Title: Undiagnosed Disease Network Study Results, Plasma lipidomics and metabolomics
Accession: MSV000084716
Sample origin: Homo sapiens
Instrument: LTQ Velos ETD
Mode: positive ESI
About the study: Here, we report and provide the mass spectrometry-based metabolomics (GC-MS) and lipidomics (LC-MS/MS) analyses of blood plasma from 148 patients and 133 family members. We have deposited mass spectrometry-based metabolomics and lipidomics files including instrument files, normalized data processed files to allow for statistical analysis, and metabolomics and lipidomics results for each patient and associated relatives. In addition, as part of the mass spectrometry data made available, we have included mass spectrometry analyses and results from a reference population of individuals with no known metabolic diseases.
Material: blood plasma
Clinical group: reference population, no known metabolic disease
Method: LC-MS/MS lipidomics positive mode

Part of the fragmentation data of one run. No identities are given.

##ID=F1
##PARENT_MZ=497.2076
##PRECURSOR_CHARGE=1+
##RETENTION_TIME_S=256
mass,relative abundance
197.0648,0.13
301.1888,0.03
371.2595,0.01
401.2138,0.43
409.1535,0.02
419.2178,1.00
439.1994,0.01
440.1682,0.05
441.1639,0.06
447.1787,0.23
465.1743,0.54
465.8304,0.02
479.2195,0.28

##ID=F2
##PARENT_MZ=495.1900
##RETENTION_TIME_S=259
mass,relative abundance
195.0203,0.03
313.1210,0.02
369.1983,0.11
439.1327,1.00
439.7494,0.03
477.3250,0.01

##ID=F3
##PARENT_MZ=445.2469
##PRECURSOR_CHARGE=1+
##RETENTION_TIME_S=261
mass,relative abundance
123.1319,0.07
253.2273,0.07
255.1995,0.12
265.2928,0.06
313.1121,0.12
315.1900,0.07
325.3540,0.15
326.9805,0.08
343.3106,0.06
347.0659,0.16
356.2868,0.06
357.2722,0.11
359.2414,0.06
363.0840,0.07
368.3423,0.08
369.4114,0.06
370.2078,0.08
371.2609,0.07
381.1795,0.13
382.2705,0.09
383.4583,0.09
385.2708,0.22
387.2113,0.11
389.2063,0.09
391.3011,0.06
399.2171,0.08
400.3403,0.09
401.2503,0.15
409.3307,0.24
410.2345,0.15
426.5051,0.23
427.3564,1.00
428.3928,0.87
429.1339,0.51
436.8421,0.34
439.3670,0.13

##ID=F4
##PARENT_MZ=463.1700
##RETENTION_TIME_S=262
mass,relative abundance
147.1174,0.02
177.0319,0.01
275.0091,0.14
351.0406,0.21
407.1032,1.00
463.1656,0.28

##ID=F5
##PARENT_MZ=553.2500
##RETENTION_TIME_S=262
mass,relative abundance
193.2417,0.02
195.1189,0.03
211.1824,0.03
251.2617,0.02
265.1799,0.04
267.1534,0.02
293.0817,0.02
295.1530,0.02
307.2191,0.02
309.1724,0.05
323.2042,0.05
325.2686,0.02
335.1646,0.03
337.1766,0.02
351.1645,0.03
353.2880,0.02
365.1081,0.03
367.2944,0.04
379.2472,0.02
381.2656,0.02
421.3425,0.02
423.2215,0.08
439.3034,0.03
465.1975,0.27
466.1771,0.14
467.0589,0.03
492.4171,0.02
493.2881,0.09
495.1821,1.00
508.7667,0.03
517.2074,0.02
518.5145,0.02
534.3705,0.03
535.3646,0.12
536.4233,0.02
544.6049,0.02

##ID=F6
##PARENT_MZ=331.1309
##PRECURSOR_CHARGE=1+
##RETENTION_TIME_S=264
mass,relative abundance
83.0713,0.09
101.0617,0.03
175.0106,0.69
181.0199,0.07
227.0415,0.09
231.0667,0.37
243.1711,0.02
252.9663,0.01
271.2649,0.01
275.0443,1.00
301.1280,0.02
313.1703,0.07
314.1461,0.01

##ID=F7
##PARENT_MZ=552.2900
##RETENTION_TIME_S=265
mass,relative abundance
115.0315,0.02
123.1607,0.02
235.1405,0.01
251.2378,0.02
289.0379,0.02
321.2594,0.02
323.3109,0.02
364.2892,0.02
379.2497,0.03
393.2352,0.01
409.1229,0.01
421.6579,0.02
422.4147,0.04
438.3731,0.02
450.3904,0.01
457.3632,0.01
463.2323,0.04
464.3873,0.02
465.2185,1.00
466.2868,0.01
477.4402,0.01
478.3576,0.03
491.5636,0.01
493.3604,0.05
494.1818,0.04
495.1445,0.02
505.3366,0.02
507.8307,0.02
516.4606,0.02
517.3772,0.05
533.3331,0.04
534.4078,0.12
535.3549,0.09
541.1854,0.01
543.1733,0.01
543.9531,0.04

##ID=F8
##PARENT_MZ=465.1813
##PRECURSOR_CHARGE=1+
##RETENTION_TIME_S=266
mass,relative abundance
331.1872,0.04
369.2479,0.01
377.1404,0.03
387.2392,0.64
409.1270,0.47
433.1751,1.00
433.8720,0.04

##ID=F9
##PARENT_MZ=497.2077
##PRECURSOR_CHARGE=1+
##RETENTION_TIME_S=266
mass,relative abundance
197.0547,0.14
245.1202,0.01
301.2516,0.03
370.1808,0.01
371.1696,0.01
401.2004,0.44
409.2233,0.02
419.1996,1.00
419.8442,0.02
439.1838,0.03
440.1575,0.11
441.1457,0.08
447.1659,0.24
465.1671,0.58
479.2214,0.29

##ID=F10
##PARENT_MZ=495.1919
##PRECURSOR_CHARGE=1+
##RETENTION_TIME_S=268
mass,relative abundance
195.0554,0.03
313.2311,0.01
369.2430,0.11
383.1272,0.01
439.1735,1.00
439.8678,0.03

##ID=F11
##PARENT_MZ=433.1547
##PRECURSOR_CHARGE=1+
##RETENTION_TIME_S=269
mass,relative abundance
116.9794,0.01
147.0035,0.03
321.0188,0.26
347.0792,0.06
377.0820,1.00
387.2108,0.07
388.1804,0.05
415.2485,0.02

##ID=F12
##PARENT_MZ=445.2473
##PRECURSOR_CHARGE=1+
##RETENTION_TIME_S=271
mass,relative abundance
159.0676,0.07
197.1503,0.09
209.2243,0.09
221.2520,0.07
228.8743,0.06
238.2030,0.06
255.1585,0.13
263.0888,0.07
273.0184,0.06
279.1707,0.06
286.0389,0.05
287.1752,0.05
299.2914,0.09
313.1692,0.09
314.1651,0.09
315.2303,0.10
329.3652,0.06
331.2078,0.06
339.1782,0.05
345.2677,0.08
347.0855,0.15
356.7997,0.06
357.4096,0.07
371.3109,0.17
381.2494,0.06
382.1718,0.18
385.1996,0.08
392.3016,0.05
399.3204,0.12
403.3364,0.10
409.3286,0.19
410.3350,0.30
427.3499,1.00
428.2380,0.46
429.1459,0.43
436.8766,0.05

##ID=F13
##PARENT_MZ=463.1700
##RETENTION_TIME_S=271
mass,relative abundance
147.1175,0.01
177.0317,0.01
275.0090,0.12
351.0406,0.20
407.1032,1.00
463.1658,0.26

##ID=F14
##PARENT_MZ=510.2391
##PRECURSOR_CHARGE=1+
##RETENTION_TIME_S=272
mass,relative abundance
117.0103,0.01
179.0475,0.01
181.0263,0.02
283.1113,0.01
313.1207,0.02
321.0302,0.02
331.1317,0.52
369.1836,0.10
377.0924,0.24
387.1943,0.71
409.1189,0.18
433.1553,1.00
447.1708,0.03
465.1818,0.53

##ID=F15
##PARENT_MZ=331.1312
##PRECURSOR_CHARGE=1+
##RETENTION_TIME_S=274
mass,relative abundance
83.0406,0.09
101.1336,0.03
174.9988,0.68
181.0229,0.06
227.0738,0.09
231.0866,0.38
275.0890,1.00
283.1919,0.01
301.1138,0.02
313.1811,0.04
314.2355,0.01

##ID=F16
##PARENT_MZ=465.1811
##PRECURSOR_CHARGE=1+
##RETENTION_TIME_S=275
mass,relative abundance
331.1899,0.04
369.2664,0.01
377.1443,0.02
387.2282,0.66
387.8359,0.02
409.1310,0.39
433.2040,1.00
433.8215,0.02

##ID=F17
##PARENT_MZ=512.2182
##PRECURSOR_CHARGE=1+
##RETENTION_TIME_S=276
mass,relative abundance
184.1289,0.03
209.1200,0.02
237.1306,0.02
253.2691,0.02
267.0825,0.02
281.1811,0.02
323.3038,0.03
339.1776,0.02
381.2087,0.02
382.3407,0.02
397.0345,0.03
416.2512,0.04
420.0494,0.04
423.2653,0.04
424.2722,0.03
433.3324,0.02
434.3692,0.05
435.4240,0.03
437.2391,0.03
449.3262,0.03
451.3447,0.03
452.2630,0.05
453.3477,0.04
454.3943,0.05
465.3132,0.04
466.3365,0.15
467.2345,0.39
468.1133,0.02
476.4119,0.02
477.4380,0.03
480.2652,0.05
493.5070,0.04
494.4277,0.28
495.2702,1.00
495.9430,0.03
503.3784,0.07

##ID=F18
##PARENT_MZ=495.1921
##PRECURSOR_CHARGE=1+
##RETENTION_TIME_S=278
mass,relative abundance
195.0491,0.03
313.1675,0.01
369.1994,0.10
383.0786,0.01
439.1774,1.00

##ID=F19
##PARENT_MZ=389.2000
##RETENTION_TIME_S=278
mass,relative abundance
97.0759,0.02
164.0457,0.02
218.8191,0.02
232.0821,0.02
277.0738,0.02
301.2894,0.02
331.1315,0.04
332.1350,0.34
333.1372,1.00
362.2411,0.02
389.1989,0.40

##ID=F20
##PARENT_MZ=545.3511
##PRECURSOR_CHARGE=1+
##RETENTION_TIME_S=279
mass,relative abundance
137.0856,0.09
153.1593,0.08
211.2589,0.07
239.1567,0.08
255.1644,0.09
267.2307,0.13
283.2216,0.09
311.2879,0.10
323.2305,0.13
327.2442,0.08
339.1206,0.17
341.2811,0.11
357.0083,0.14
369.3965,0.11
372.0583,0.08
377.3618,0.07
385.2939,0.10
413.2673,0.12
415.3160,0.16
425.1372,0.24
441.3750,0.09
457.2397,0.17
463.3561,0.08
468.3384,0.12
471.4117,0.07
478.5143,0.08
485.1935,0.47
486.4376,0.12
487.3571,0.27
501.2111,0.09
509.2596,0.11
510.4336,0.20
513.3373,0.07
526.3765,0.17
527.3699,1.00
528.3594,0.61

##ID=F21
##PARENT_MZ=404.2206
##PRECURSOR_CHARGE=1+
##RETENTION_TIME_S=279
mass,relative abundance
97.0753,0.06
109.1504,0.02
111.1497,0.02
113.1323,0.02
123.1090,0.04
125.1151,0.05
127.0721,0.03
139.1815,0.02
141.1597,0.03
153.0657,0.02
157.1613,0.04
167.1642,0.02
169.1998,0.03
171.1775,0.02
183.0670,0.02
185.2224,0.02
195.1340,0.02
203.1439,0.02
227.2751,0.02
243.2405,0.03
274.2434,0.03
289.2218,0.02
299.2407,0.02
311.9234,0.02
327.2365,0.06
329.2325,0.02
330.2495,0.06
341.2370,0.10
344.2922,0.02
345.2686,0.03
351.2618,0.04
353.1923,0.02
359.2676,0.06
369.1765,0.20
386.3725,0.15
387.2085,1.00

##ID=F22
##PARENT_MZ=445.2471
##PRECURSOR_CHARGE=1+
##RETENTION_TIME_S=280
mass,relative abundance
99.0873,0.06
123.1531,0.15
124.9213,0.04
133.0662,0.14
192.9997,0.11
197.1360,0.04
228.1372,0.10
237.1563,0.06
275.3446,0.29
283.2479,0.23
291.1615,0.06
303.1818,0.11
314.9603,0.10
329.2309,0.05
335.2154,0.06
341.1775,0.08
343.0961,0.08
347.1582,0.07
363.2168,0.04
381.6776,0.04
383.2815,0.09
385.3076,0.31
387.3051,0.04
389.3801,0.12
400.4049,0.08
403.1092,0.03
409.7310,0.05
410.3508,0.26
411.0988,0.03
412.0987,0.14
427.2748,0.62
428.3117,1.00
437.0341,0.30

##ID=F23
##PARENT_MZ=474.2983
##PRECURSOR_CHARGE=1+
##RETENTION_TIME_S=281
mass,relative abundance
111.1129,0.04
113.1513,0.04
121.1582,0.03
123.1654,0.07
151.1708,0.04
157.1644,0.04
169.1395,0.04
181.1797,0.04
213.1655,0.05
255.1282,0.07
269.2037,0.05
283.2410,0.03
285.3484,0.04
301.2946,0.04
313.2232,0.04
325.3459,0.04
327.2518,0.03
343.3062,0.05
369.2210,0.05
385.3321,0.04
387.2132,0.56
397.2775,0.09
399.2529,0.05
411.3865,0.10
416.3420,0.03
418.2426,0.04
421.3258,0.04
423.3499,0.08
429.5072,0.04
437.4480,0.04
438.4008,0.05
439.2668,0.37
455.5144,0.11
456.5562,0.27
457.2867,1.00
466.0446,0.06

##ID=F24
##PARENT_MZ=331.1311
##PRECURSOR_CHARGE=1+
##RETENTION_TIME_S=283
mass,relative abundance
83.0292,0.10
101.1134,0.04
174.9892,0.69
181.0552,0.06
227.0655,0.08
231.0509,0.43
275.0525,1.00
301.2618,0.02
313.1395,0.03

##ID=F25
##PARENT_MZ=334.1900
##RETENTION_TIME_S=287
mass,relative abundance
97.1332,0.30
101.0838,0.35
111.1476,0.10
113.0866,0.24
115.0913,0.13
123.1401,0.12
125.0653,0.06
127.1383,0.04
131.1488,0.05
139.0418,0.07
141.0600,0.08
143.0577,0.04
149.0128,0.23
155.0017,0.10
156.9573,0.25
162.0161,0.04
165.1668,0.04
167.1475,0.09
169.1488,0.32
171.0998,0.29
173.1583,0.05
187.1924,0.09
215.0926,0.09
243.2028,0.09
257.1622,0.06
271.2098,0.07
274.2633,0.06
276.1364,0.05
278.1141,0.05
289.3145,0.05
290.1353,0.04
298.2552,0.06
299.2242,0.09
302.1773,0.07
316.2348,0.54
317.1200,1.00

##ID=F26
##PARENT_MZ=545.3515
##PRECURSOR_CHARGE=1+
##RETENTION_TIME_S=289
mass,relative abundance
141.1208,0.14
169.1824,0.15
237.2102,0.09
251.2781,0.08
255.1650,0.12
267.1508,0.24
299.0696,0.10
311.2765,0.09
320.7875,0.20
329.1485,0.10
339.0426,0.11
341.3355,0.08
359.2150,0.15
360.1664,0.11
369.2570,0.11
413.2332,0.10
415.2066,0.25
427.2588,0.10
441.1720,0.13
455.4586,0.12
457.3125,0.30
463.2335,0.15
468.4042,0.13
482.3201,0.10
485.2599,0.33
486.7502,0.15
487.4819,0.37
494.3292,0.16
500.3821,0.11
508.8756,0.10
509.7033,0.13
510.4323,0.42
526.5829,0.35
527.3807,0.92
528.3632,1.00
536.8026,0.13

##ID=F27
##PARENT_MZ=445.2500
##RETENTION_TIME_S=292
mass,relative abundance
95.9998,0.32
109.1014,0.41
113.0595,0.44
114.9519,0.34
123.0804,0.55
133.0871,0.58
181.0845,0.52
183.0625,0.50
195.1030,0.44
196.7708,0.34
201.8511,0.40
223.2273,0.36
230.9644,0.38
237.1438,0.35
255.1210,0.65
311.2940,0.42
313.1633,0.68
325.2730,0.51
347.4172,0.39
369.1100,0.46
409.3133,0.82
427.3241,1.00

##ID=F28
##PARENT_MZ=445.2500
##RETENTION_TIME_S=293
mass,relative abundance
123.1464,0.05
209.1261,0.05
237.2488,0.07
239.2369,0.05
255.2062,0.12
269.2132,0.07
311.2573,0.11
313.2316,0.11
315.2768,0.06
325.2935,0.09
329.2692,0.09
333.3406,0.07
341.2306,0.07
345.1348,0.07
347.2891,0.07
357.3217,0.14
369.3501,0.05
371.2374,0.06
381.2904,0.05
382.2238,0.09
383.3298,0.05
385.1329,0.26
387.2921,0.12
389.2913,0.14
394.7162,0.05
399.3995,0.18
409.2783,0.27
410.3174,0.10
411.3345,0.06
413.2726,0.05
417.4615,0.07
426.4582,0.12
427.3468,0.97
428.3049,1.00
429.1142,0.52
436.8107,0.39

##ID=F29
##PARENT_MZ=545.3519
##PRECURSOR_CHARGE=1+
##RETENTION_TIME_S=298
mass,relative abundance
142.0486,0.10
169.0742,0.09
241.2191,0.09
253.1581,0.09
255.0464,0.09
259.3130,0.10
275.2216,0.10
316.1671,0.09
321.1653,0.10
327.1754,0.15
333.1189,0.10
339.0096,0.13
341.2383,0.22
343.2238,0.13
355.2831,0.11
357.1462,0.12
371.3047,0.10
409.3940,0.09
415.3836,0.24
423.3141,0.17
425.2209,0.12
445.3395,0.16
457.2875,0.14
468.3793,0.16
469.3889,0.17
471.2691,0.22
482.4400,0.11
485.1779,0.25
487.4114,0.37
489.3530,0.08
499.2926,0.13
504.3609,0.11
510.3747,0.50
513.2459,0.09
527.2760,1.00
528.3768,0.40

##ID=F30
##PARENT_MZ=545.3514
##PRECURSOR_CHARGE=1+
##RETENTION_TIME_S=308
mass,relative abundance
253.3170,0.09
255.2815,0.19
271.2953,0.10
281.0939,0.17
283.2039,0.08
311.1657,0.13
317.0691,0.13
341.2582,0.07
355.0099,0.10
371.1558,0.13
374.3527,0.08
383.1404,0.09
397.2277,0.09
415.3003,0.26
439.9227,0.11
441.2971,0.10
459.4347,0.07
463.2130,0.11
468.3039,0.24
469.4666,0.09
478.3937,0.13
481.4601,0.09
485.3428,0.21
486.2498,0.12
487.3515,0.18
489.1565,0.45
496.2533,0.13
499.3573,0.15
501.3407,0.09
503.3589,0.09
510.3448,0.28
511.1921,0.13
526.5066,0.17
527.2987,0.80
528.3752,0.64
545.3509,1.00

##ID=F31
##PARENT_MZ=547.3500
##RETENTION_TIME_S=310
mass,relative abundance
181.1586,0.09
207.0381,0.08
240.7670,0.07
244.8378,0.09
307.0678,0.11
341.1962,0.12
343.2135,0.11
357.1658,0.11
361.3828,0.08
362.1418,0.09
373.2684,0.08
385.2036,0.10
401.2386,0.07
417.2711,0.38
427.0465,0.10
433.3521,0.07
449.1555,0.15
457.4403,0.07
459.4406,0.25
467.1169,0.07
469.6895,0.07
470.3810,0.11
473.3303,0.16
475.2129,0.11
483.3828,0.07
487.2043,0.18
488.4913,0.11
489.4087,0.18
501.3764,0.10
503.4432,0.17
512.2156,0.51
528.6711,0.29
529.4318,1.00
530.3565,0.76
531.7709,0.08
538.7123,0.13

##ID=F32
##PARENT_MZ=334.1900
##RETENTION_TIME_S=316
mass,relative abundance
97.1105,0.41
101.0720,0.33
109.1241,0.16
111.1474,0.16
113.0939,0.25
115.1378,0.34
123.1610,0.20
127.1401,0.11
131.0371,0.08
138.1678,0.06
139.1457,0.08
141.0117,0.10
143.0568,0.08
149.1107,0.24
155.1670,0.10
157.1169,0.37
159.2061,0.06
167.0467,0.22
169.0816,0.35
171.1730,0.29
183.1561,0.09
187.2143,0.09
191.1848,0.06
199.1864,0.06
215.2296,0.12
257.3206,0.08
267.1516,0.08
271.2975,0.11
274.2500,0.14
276.2760,0.10
289.2578,0.12
292.3189,0.05
298.2126,0.14
299.2532,0.20
316.1545,0.65
317.1814,1.00

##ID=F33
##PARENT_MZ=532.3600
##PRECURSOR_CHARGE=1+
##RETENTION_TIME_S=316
mass,relative abundance
97.0650,0.02
99.0442,0.02
113.0600,0.02
123.0807,0.01
319.1102,0.04
375.1730,1.00
431.2361,0.85
487.2985,0.31
532.3575,0.07

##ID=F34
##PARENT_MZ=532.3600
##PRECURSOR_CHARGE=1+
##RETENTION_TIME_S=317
mass,relative abundance
375.1433,0.01
431.2435,0.22
487.2924,1.00
488.0266,0.02
497.2135,0.03
514.3958,0.01
515.3248,0.06

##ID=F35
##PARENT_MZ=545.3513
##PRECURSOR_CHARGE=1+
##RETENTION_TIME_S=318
mass,relative abundance
153.0288,0.02
161.0100,0.02
245.0854,0.02
277.8292,0.06
299.9435,0.04
302.7828,0.02
322.0262,0.02
325.2744,0.02
338.2342,0.03
344.0765,0.03
366.4318,0.04
397.1953,0.02
398.2745,0.02
400.9022,0.02
419.2918,0.06
466.1170,0.05
466.8694,0.02
472.3919,0.06
478.2368,0.07
478.9048,0.06
481.4208,0.03
484.2605,0.02
485.0781,0.06
487.8930,0.03
489.0234,0.02
492.4015,0.02
498.3156,0.05
500.3319,0.04
501.3308,0.02
507.6148,0.03
509.4003,0.04
510.1759,0.06
527.2483,0.22
528.2194,0.08
536.2739,1.00
537.1351,0.17

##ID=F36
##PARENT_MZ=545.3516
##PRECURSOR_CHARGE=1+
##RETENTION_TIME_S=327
mass,relative abundance
179.1805,0.34
195.1978,0.23
211.1638,0.23
243.1723,0.28
265.1273,0.23
281.1731,0.31
302.1846,0.33
313.2310,0.32
327.1208,0.35
335.4093,0.41
357.1519,0.37
377.2604,0.30
387.3598,0.21
424.1541,0.30
441.2874,0.45
445.0284,0.34
447.2432,0.21
452.2932,0.29
454.2349,0.29
457.4384,0.40
459.1399,0.24
467.7264,0.26
471.3254,0.39
478.2043,0.26
485.2645,0.42
487.3482,0.69
488.1758,0.25
494.9297,0.21
499.4393,0.22
500.2035,0.21
503.3573,0.28
509.3482,0.45
510.5460,0.44
526.6633,0.71
527.3854,1.00
528.3057,0.23

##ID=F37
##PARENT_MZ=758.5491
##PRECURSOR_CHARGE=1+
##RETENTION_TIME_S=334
mass,relative abundance
272.2459,1.00

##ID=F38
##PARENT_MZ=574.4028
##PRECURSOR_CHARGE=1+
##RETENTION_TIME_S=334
mass,relative abundance
123.1526,0.05
169.1741,0.05
195.1856,0.05
250.9026,0.04
269.1115,0.04
280.7631,0.04
297.2882,0.04
325.2605,0.04
369.2307,0.04
388.4561,0.04
401.3222,0.06
413.2292,0.04
416.2474,0.08
427.3368,0.04
444.2772,0.08
479.3194,0.06
481.5091,0.05
485.3391,0.04
487.3408,0.04
493.4657,0.05
497.2617,0.10
500.3481,0.05
511.3877,0.04
513.4689,0.04
514.3254,0.07
516.3859,0.05
520.5071,0.04
521.3952,0.07
529.4031,0.10
538.3455,0.09
539.3936,0.45
555.4113,0.12
556.5594,0.50
557.3922,1.00
565.2736,0.18
566.0581,0.07

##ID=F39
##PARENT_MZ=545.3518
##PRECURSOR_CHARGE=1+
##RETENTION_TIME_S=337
mass,relative abundance
248.2943,0.01
272.2366,1.00
273.2439,1.00
274.2334,0.14
274.9623,0.01
331.1707,0.01
343.2195,0.02
355.1735,0.01
399.2175,0.01
415.2357,0.02
418.2177,0.01
444.9508,0.04
457.2780,0.01
458.7081,0.02
481.4333,0.01
485.3228,0.02
487.3292,0.02
509.2609,0.02
510.2708,0.02
527.3395,0.10
528.3940,0.07

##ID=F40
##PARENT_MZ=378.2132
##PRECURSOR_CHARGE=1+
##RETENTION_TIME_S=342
mass,relative abundance
85.0702,0.11
95.1330,0.28
97.0548,0.33
99.1227,0.71
101.1408,0.23
111.0461,0.31
115.0515,0.38
123.0578,0.30
125.1403,0.07
127.0910,0.08
137.1495,0.11
139.1603,0.09
141.0841,0.26
142.1258,0.15
151.1195,0.11
155.0615,0.12
157.1057,0.42
159.1158,0.07
207.2619,0.09
248.2815,0.24
264.2346,0.07
285.2591,0.07
290.2575,0.10
311.3080,0.07
315.2739,0.08
318.2534,0.33
320.2340,0.15
321.2223,0.29
322.1566,0.38
332.3709,0.08
342.3621,0.07
343.2082,0.25
350.2888,0.07
359.4420,0.36
360.2744,0.85
361.1961,1.00
